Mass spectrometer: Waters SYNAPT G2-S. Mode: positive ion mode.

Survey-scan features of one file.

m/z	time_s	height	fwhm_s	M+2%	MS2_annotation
1055.193	238	1.5e3	30	-
1131.203	239	8.5e2	6	-
1129.205	239	1.1e3	31	-
761.156	239	8.6e2	5	-
760.146	243	3.2e3	15	-
835.161	243	1.2e3	4	-
980.181	243	2.0e3	29	-
212.217	252	9.3e2	10	-
834.160	253	2.1e3	5	-
909.167	254	9.6e2	5	-
258.254	256	9.5e2	19	-
612.171	261	1.2e3	15	-
687.188	262	9.7e2	8	-
981.261	262	2.0e3	10	-
907.244	262	2.0e3	5	-
611.174	262	1.5e3	5	-
1129.293	262	1.2e3	9	-
687.191	263	9.1e2	15	27
760.207	263	3.1e3	15	-
833.226	263	2.4e3	19	-
1056.278	263	1.2e3	10	-
360.357	263	4.9e4	129	-	C25H46N+
684.191	263	4.3e3	28	-
759.209	263	3.7e3	22	-
459.468	263	2.5e3	82	-
906.243	263	2.3e3	35	-
980.260	263	1.9e3	22	-
982.261	263	1.6e3	22	23
112.894	263	8.6e2	15	-
115.956	263	8.6e2	7	-
686.190	263	2.2e3	19	-
1131.295	263	8.9e2	5	-
515.529	264	3.5e3	99	-
332.326	264	2.9e5	140	-
758.209	264	4.4e3	41	-
611.174	264	1.4e3	7	-
1054.277	264	1.3e3	35	-
1128.294	264	8.8e2	16	-
908.241	265	1.8e3	11	-
536.156	265	1.2e3	21	-
